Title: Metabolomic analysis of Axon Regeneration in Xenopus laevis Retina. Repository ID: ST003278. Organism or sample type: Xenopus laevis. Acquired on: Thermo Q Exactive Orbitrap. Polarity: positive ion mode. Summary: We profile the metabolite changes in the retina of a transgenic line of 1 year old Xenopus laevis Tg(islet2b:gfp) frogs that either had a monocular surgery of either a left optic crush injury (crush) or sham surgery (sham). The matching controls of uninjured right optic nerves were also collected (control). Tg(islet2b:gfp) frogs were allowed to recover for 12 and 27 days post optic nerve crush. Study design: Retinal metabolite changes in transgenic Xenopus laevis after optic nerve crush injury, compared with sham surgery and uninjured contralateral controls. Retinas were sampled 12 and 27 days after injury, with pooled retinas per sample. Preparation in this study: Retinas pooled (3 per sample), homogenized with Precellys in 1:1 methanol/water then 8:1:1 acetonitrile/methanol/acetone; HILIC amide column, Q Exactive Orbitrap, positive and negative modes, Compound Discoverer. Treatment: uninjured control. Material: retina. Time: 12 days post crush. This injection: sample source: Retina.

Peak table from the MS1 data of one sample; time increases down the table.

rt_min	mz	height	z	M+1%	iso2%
3.01	764.521	1.1e6	1	53	-
3.01	792.553	8.9e5	1	56	-
3.01	346.309	8.6e5	-	-	-
3.01	299.305	8.3e5	1	20	-
3.01	233.201	7.5e5	-	-	-
3.01	286.310	7.4e5	1	17	-
3.01	361.365	6.4e5	-	-	-
3.01	348.325	6.2e5	1	26	-
3.01	263.088	6.1e5	-	-	-
3.01	258.278	5.9e5	1	17	-
3.01	285.289	5.8e5	1	16	-
3.01	288.289	5.5e5	-	-	-
3.01	282.315	5.3e5	1	18	-
3.01	132.102	4.7e5	-	-	-
3.01	318.278	4.6e5	-	-	-
3.01	326.377	4.1e5	-	-	-
3.01	139.123	4.0e5	-	-	-
3.01	388.241	3.5e5	-	-	-
3.01	320.294	3.4e5	1	29	-
3.01	344.242	3.2e5	1	24	-
3.01	236.150	3.0e5	-	-	-
3.01	316.320	2.7e5	-	-	-
3.01	342.336	2.7e5	-	-	-
3.01	330.199	2.6e5	-	-	-
3.01	167.154	2.6e5	-	-	-
3.01	88.112	2.5e5	-	-	-
3.01	389.300	2.5e5	-	-	-
3.01	414.335	2.4e5	-	-	-
3.01	334.286	2.3e5	-	-	-
3.01	159.027	2.2e5	-	-	-
3.01	738.505	2.2e5	1	41	-
3.01	242.284	2.1e5	-	-	-
3.01	295.087	2.0e5	-	-	-
3.03	907.601	7.0e5	-	-	-
3.03	97.617	5.6e5	-	-	-
3.03	79.030	2.1e5	-	-	-
3.05	852.551	1.7e6	1	48	-
3.05	854.568	1.6e6	1	61	-
3.05	908.613	7.6e5	1	55	-
3.05	120.056	3.6e5	-	-	-
3.05	97.841	2.0e5	-	-	-
3.07	856.584	9.8e5	1	52	-
3.07	830.567	8.9e5	1	57	-
3.07	826.536	3.2e5	1	43	-
3.07	829.555	3.0e5	-	-	-
3.08	102.092	1.5e6	-	-	-
3.10	124.087	8.9e5	-	-	-
3.10	271.274	8.8e5	-	-	-
3.10	84.058	7.3e5	-	-	-
3.10	182.190	5.7e5	-	-	-
3.10	195.122	4.9e5	-	-	-
3.10	402.357	3.0e5	-	-	-
3.10	156.138	2.5e5	-	-	-
3.10	378.197	2.4e5	-	-	-
3.10	428.372	2.4e5	-	-	-
3.10	369.383	2.4e5	-	-	-
3.10	278.066	2.2e5	-	-	-
3.10	233.174	2.2e5	-	-	-
3.12	778.536	1.3e6	1	52	-
3.12	792.588	8.6e5	1	53	-
3.12	89.729	6.4e5	-	-	-
3.12	818.604	6.0e5	-	-	-
3.12	92.732	5.8e5	-	-	-
3.12	89.394	3.1e5	-	-	-
3.12	794.605	2.7e5	-	-	-
3.12	89.728	2.1e5	-	-	-
3.12	820.583	2.1e5	-	-	-
3.12	554.286	2.0e5	-	-	-
3.14	764.557	2.9e5	-	-	-
3.15	785.586	2.9e5	-	-	-
3.17	114.066	1.6e6	-	-	-
3.17	756.552	6.6e5	-	-	-
3.17	754.536	3.7e5	-	-	-
3.19	348.209	1.8e6	1	19	4
3.19	272.185	9.4e5	1	17	-
3.19	97.617	5.9e5	-	-	-
3.19	83.053	2.0e5	-	-	-
3.20	852.551	1.6e6	1	56	-
3.20	854.567	1.5e6	1	57	-
3.20	906.598	1.3e6	1	62	-
3.20	856.584	8.2e5	1	60	-
3.20	908.614	8.2e5	1	60	19
3.20	97.729	3.0e5	-	-	-
3.20	97.841	2.0e5	-	-	-
3.22	94.065	7.2e5	-	-	-
3.22	704.520	5.9e5	1	34	-
3.22	72.081	5.8e5	-	-	-
3.22	718.573	5.6e5	1	47	-
3.22	828.552	3.7e5	-	-	-
3.22	746.568	3.6e5	-	-	-
3.22	763.592	2.5e5	-	-	-
3.22	84.620	2.0e5	-	-	-
3.24	746.604	1.3e6	1	49	12
3.24	706.536	1.1e6	1	44	10
3.24	788.614	3.2e5	-	-	-
3.26	734.569	1.6e6	1	51	12
3.29	830.567	1.1e6	-	-	-
3.29	92.732	6.0e5	-	-	-
3.29	89.729	5.5e5	-	-	-
3.29	793.591	4.3e5	-	-	-
3.29	89.617	3.9e5	-	-	-
3.29	819.607	3.7e5	1	29	-
3.29	826.536	3.3e5	-	-	-
3.29	818.567	3.3e5	1	64	-
3.29	89.394	3.2e5	-	-	-
3.29	92.508	2.6e5	-	-	-
3.29	188.164	2.5e5	-	-	-
3.29	791.576	2.3e5	-	-	-
3.29	92.731	2.2e5	-	-	-
3.31	202.180	3.3e5	-	-	-
3.31	136.112	3.1e5	-	-	-
3.34	790.572	3.0e5	-	-	-
3.36	730.536	1.8e6	1	48	-
3.36	782.569	1.8e6	1	48	-
3.36	836.604	1.6e6	1	16	-
3.36	89.618	1.1e6	-	-	-
3.36	778.536	1.0e6	-	-	-
3.36	818.603	6.3e5	-	-	-
3.36	784.585	6.0e5	1	53	-
3.36	831.571	4.9e5	-	-	-
3.36	754.536	3.1e5	1	41	-
3.36	92.844	2.8e5	-	-	-
3.36	802.536	1.9e5	-	-	-
3.38	786.599	8.6e5	1	44	-
3.38	810.599	6.7e5	-	-	-
3.38	186.148	6.4e5	-	-	-
3.38	756.552	5.9e5	1	46	-
3.38	704.520	5.7e5	-	-	-
3.38	81.394	5.6e5	-	-	-
3.38	84.508	5.5e5	-	-	-
3.38	707.540	2.9e5	-	-	-
3.38	81.505	2.4e5	-	-	-
3.40	526.270	2.5e5	-	-	-
3.40	526.283	2.4e5	-	-	-
3.41	426.356	2.8e5	-	-	-
3.41	464.312	2.6e5	-	-	-
3.43	718.573	5.6e5	1	43	15
3.43	716.557	2.5e5	-	-	-
3.43	84.620	2.3e5	-	-	-
3.43	744.588	2.3e5	1	49	-
3.45	219.149	2.3e5	-	-	-
3.47	788.615	3.0e5	1	65	-
3.48	734.568	1.1e6	-	-	-
3.50	83.056	2.2e5	-	-	-
3.52	84.058	8.2e5	-	-	-
3.52	180.059	5.3e5	-	-	-
3.52	199.001	2.8e5	-	-	-
3.55	570.354	1.9e6	1	39	-
3.55	703.573	2.9e5	-	-	-
3.55	546.344	2.3e5	-	-	-
3.57	882.526	6.4e5	1	48	21
3.57	80.050	5.4e5	-	-	-
3.57	526.275	3.5e5	1	29	-
3.57	909.544	1.8e5	1	73	-
3.59	547.357	2.6e5	-	-	-
3.61	104.107	1.1e6	-	-	-
3.61	83.056	2.7e5	-	-	-
3.62	880.510	1.9e6	1	54	-
3.62	426.357	2.9e5	1	29	-
3.62	908.541	2.8e5	-	-	-
3.64	101.116	6.7e5	-	-	-
3.64	219.149	3.5e5	-	-	-
3.66	102.128	1.1e6	-	-	-
3.66	526.271	3.5e5	-	-	-
3.68	524.370	1.5e6	1	28	-
3.68	468.307	1.3e6	-	-	-
3.68	184.072	6.2e5	-	-	-
3.68	492.307	4.3e5	-	-	-
3.68	991.670	1.9e5	-	-	-
3.71	528.307	1.3e6	1	31	-
3.71	480.307	1.0e6	1	26	-
3.71	155.117	2.2e5	-	-	-
3.73	84.058	7.4e5	-	-	-
3.75	184.073	1.3e6	-	-	-
3.75	546.354	1.0e6	1	34	-
3.75	104.107	6.3e5	-	-	-
3.75	454.291	3.8e5	1	22	-
3.75	126.128	3.6e5	-	-	-
3.75	482.323	3.4e5	1	28	-
3.75	703.573	3.1e5	1	38	-
3.75	452.276	2.9e5	-	-	-
3.75	478.291	2.7e5	1	27	-
3.75	142.083	2.6e5	-	-	-
3.75	548.369	2.1e5	-	-	-
3.75	554.323	2.0e5	-	-	-
3.75	153.138	1.9e5	-	-	-
3.78	153.060	6.6e5	-	-	-
3.78	193.083	3.2e5	-	-	-
3.78	197.114	3.1e5	-	-	-
3.78	169.083	2.3e5	-	-	-
3.78	153.053	2.1e5	-	-	-
3.80	138.066	1.6e6	-	-	-
3.80	136.050	4.3e5	-	-	-
3.80	96.056	3.3e5	-	-	-
3.87	80.050	6.6e5	-	-	-
3.87	246.206	5.7e5	-	-	-
3.90	184.073	1.2e6	1	6	-
3.90	104.107	8.4e5	-	-	-
3.90	508.338	7.5e5	1	26	-
3.90	568.315	4.9e5	1	31	-
3.90	544.329	4.0e5	-	-	-
3.92	524.370	1.0e6	1	25	-
3.92	468.307	8.3e5	1	25	-
3.92	518.323	6.0e5	1	39	-
3.92	492.307	4.9e5	1	23	28
3.92	568.357	4.4e5	1	50	-
3.92	516.307	2.6e5	1	32	-
3.92	502.255	2.6e5	-	-	-
3.92	568.368	2.4e5	-	-	-
3.92	193.083	2.2e5	-	-	-
3.94	84.058	8.6e5	-	-	-
3.94	71.025	7.3e5	-	-	-
3.96	87.092	1.9e6	-	-	-
3.96	103.131	1.4e6	-	-	-
3.96	80.050	5.9e5	-	-	-
3.96	72.081	5.0e5	-	-	-
3.97	159.112	2.4e5	-	-	-
3.99	197.114	2.4e5	-	-	-
4.01	269.087	1.6e6	-	-	-
4.02	246.206	7.5e5	1	14	-
4.02	80.050	6.6e5	-	-	-
4.06	158.154	1.5e6	-	-	-
4.06	462.224	2.9e5	-	-	-
4.06	143.118	2.3e5	-	-	-
4.08	222.169	6.4e5	-	-	-
4.08	170.128	2.5e5	-	-	-
4.09	101.071	3.9e5	-	-	-
4.11	84.081	2.1e5	-	-	-
4.13	117.113	8.4e5	-	-	-
4.13	91.114	7.2e5	-	-	-
4.13	80.050	6.5e5	-	-	-
4.13	100.040	2.8e5	-	-	-
4.13	123.092	2.3e5	-	-	-
4.15	572.297	4.0e5	1	33	-
4.15	83.057	2.8e5	-	-	-
4.15	103.095	1.9e5	-	-	-
4.16	84.058	7.3e5	-	-	-
4.18	182.128	3.0e5	-	-	-
4.20	97.076	6.1e5	1	8	-
4.20	295.128	5.1e5	-	-	-
4.23	153.102	2.4e5	-	-	-
4.27	104.107	1.9e6	-	-	-
4.27	86.097	1.4e6	-	-	-
4.27	146.117	4.9e5	-	-	-
4.27	627.395	3.3e5	1	21	-
4.27	554.392	3.2e5	1	31	-
4.27	552.376	2.5e5	-	-	-
4.27	160.133	1.8e5	-	-	-
4.29	141.102	4.7e5	-	-	-
4.32	626.391	1.1e6	-	-	-
4.32	168.113	6.1e5	-	-	-
4.32	114.111	5.6e5	-	-	-
4.32	580.407	4.3e5	1	29	-
4.32	115.087	4.2e5	-	-	-
4.32	322.240	3.2e5	-	-	-
4.32	296.209	3.1e5	-	-	-
4.32	422.193	3.0e5	-	-	-
4.32	412.208	1.9e5	-	-	-
4.32	195.098	1.8e5	-	-	-
4.36	83.056	2.6e5	-	-	-
4.37	254.159	6.8e5	1	11	-
4.37	246.169	4.0e5	-	-	-
4.39	83.062	1.5e6	-	-	-
4.41	84.058	6.7e5	-	-	-
4.44	129.102	8.6e5	-	-	-
4.46	135.091	1.5e6	-	-	-
4.46	225.071	6.0e5	-	-	-
4.46	165.051	4.8e5	1	11	15
4.46	139.086	3.9e5	-	-	-
4.46	206.077	3.4e5	-	-	-
4.46	210.129	1.9e5	-	-	-
4.48	250.201	5.0e5	-	-	-
4.48	168.123	2.1e5	-	-	-
4.48	212.137	2.0e5	-	-	-
4.51	323.224	8.1e5	-	-	-
4.53	84.058	5.9e5	-	-	-
4.53	181.028	3.0e5	-	-	-
4.53	124.097	2.1e5	-	-	-
4.55	111.092	1.2e6	-	-	-
4.55	205.097	1.1e6	1	11	-
4.55	125.107	8.7e5	1	7	-
4.55	196.004	8.7e5	-	-	-
4.55	244.092	5.9e5	-	-	-
4.55	131.081	4.9e5	-	-	-
4.55	208.117	4.0e5	-	-	-
4.55	485.357	3.5e5	1	27	-
4.55	157.097	2.7e5	-	-	-
4.55	196.144	2.5e5	-	-	-
4.55	222.054	2.5e5	-	-	-
4.57	241.049	8.2e5	1	9	-
4.57	278.066	3.6e5	2	37	-
4.57	521.334	3.2e5	-	-	-
4.57	237.030	2.9e5	-	-	-
4.57	208.144	2.2e5	-	-	-
4.57	160.096	1.9e5	-	-	-
4.57	178.107	1.9e5	-	-	-
4.60	82.066	3.2e5	-	-	-
4.62	90.092	7.4e5	-	-	-
4.65	79.990	5.8e5	-	-	-
4.65	104.105	5.2e5	-	-	-
4.67	122.096	3.0e5	-	-	-
4.69	197.000	2.4e5	-	-	-
4.72	323.224	1.0e6	-	-	-
4.72	284.098	3.8e5	1	15	-
4.72	352.181	2.7e5	-	-	-
4.72	148.114	2.1e5	-	-	-
4.78	82.049	4.5e5	-	-	-
4.81	132.081	2.3e5	-	-	-
4.84	144.982	1.5e6	-	-	-
4.84	111.092	1.4e6	1	5	-
4.84	146.980	6.9e5	-	-	-
4.84	86.097	6.1e5	-	-	-
4.84	135.092	5.5e5	-	-	-
4.84	243.183	4.8e5	-	-	-
4.84	240.180	4.5e5	-	-	-
4.84	273.167	4.2e5	-	-	-
4.84	207.206	4.1e5	-	-	-
4.84	148.114	2.5e5	-	-	-
4.84	127.123	2.5e5	-	-	-
4.84	88.113	2.3e5	-	-	-
4.84	148.133	2.2e5	-	-	-
4.84	146.117	2.0e5	-	-	-
4.86	116.107	8.6e5	1	11	-
4.86	134.117	6.9e5	-	-	-
4.86	256.299	6.4e5	-	-	-
4.86	196.206	5.2e5	-	-	-
4.86	332.330	5.0e5	-	-	-
4.86	120.102	4.9e5	-	-	-
4.86	114.128	3.6e5	-	-	-
4.86	152.056	3.6e5	-	-	-
4.86	352.182	3.5e5	-	-	-
4.86	337.146	3.0e5	-	-	-
4.86	296.242	2.9e5	-	-	-
4.86	544.339	2.8e5	-	-	-
4.86	120.081	2.6e5	-	-	-
4.86	196.144	2.4e5	-	-	-
4.86	495.326	2.1e5	-	-	-
4.86	199.001	2.1e5	-	-	-
4.86	164.128	1.8e5	-	-	-
4.88	84.058	5.1e5	-	-	-
4.88	173.128	4.1e5	1	10	-
4.91	115.123	3.5e5	-	-	-
4.93	522.354	1.6e6	-	-	-
4.93	569.342	1.1e6	-	-	-
4.93	179.148	1.1e6	-	-	-
4.93	304.299	4.3e5	-	-	-
4.93	301.284	3.7e5	-	-	-
4.93	278.066	3.7e5	2	46	-
4.93	298.310	3.3e5	-	-	-
4.93	806.568	3.0e5	1	55	-
4.93	217.104	2.6e5	-	-	-
4.93	203.995	2.1e5	-	-	-
4.93	324.150	2.1e5	-	-	-
4.93	732.552	2.0e5	-	-	-
4.95	323.224	1.1e6	-	-	-
4.95	137.118	7.1e5	-	-	-
4.95	182.190	4.9e5	-	-	-
4.95	168.113	3.3e5	-	-	-
4.95	265.111	2.8e5	1	20	-
4.95	196.144	2.6e5	-	-	-
4.95	329.315	2.4e5	-	-	-
4.98	79.990	1.8e6	-	-	-
5.05	144.982	5.7e5	-	-	-
5.12	210.133	1.9e6	1	9	-
5.12	113.107	1.8e6	1	7	-
5.12	568.339	1.3e6	1	33	4
5.12	144.982	1.1e6	-	-	-
5.12	323.224	8.7e5	1	7	-
5.12	137.119	7.5e5	1	11	10
5.12	232.115	7.2e5	1	10	-
5.12	522.354	6.0e5	1	28	5
5.12	122.925	5.1e5	-	-	-
5.12	202.180	4.2e5	1	16	-
5.12	526.292	4.0e5	1	29	-
5.12	265.111	3.9e5	1	8	-
5.12	106.951	3.6e5	-	-	-
5.12	496.339	3.3e5	1	29	-
5.12	166.086	3.1e5	-	-	-
5.12	233.078	3.1e5	-	-	-
5.12	182.086	2.9e5	-	-	-
5.12	130.159	2.7e5	-	-	-
5.12	494.323	2.7e5	1	31	-
5.12	114.128	2.7e5	-	-	-
5.12	182.190	2.7e5	-	-	-
5.12	196.206	2.6e5	1	16	-
5.12	112.896	2.4e5	-	-	-
5.12	198.060	2.3e5	-	-	-
5.12	150.058	2.2e5	-	-	-
5.12	190.912	2.0e5	-	-	-
5.12	215.125	1.9e5	-	-	-
5.14	203.223	1.9e6	1	11	-
5.14	106.086	1.2e6	1	4	-
5.14	111.092	3.3e5	-	-	-
5.14	86.097	2.7e5	-	-	-
5.14	97.076	2.6e5	-	-	-
5.14	278.067	2.5e5	2	35	-
5.14	256.299	2.5e5	-	-	-
5.14	174.938	2.1e5	-	-	-
5.14	332.330	1.9e5	-	-	-
5.16	121.016	8.3e5	-	-	-
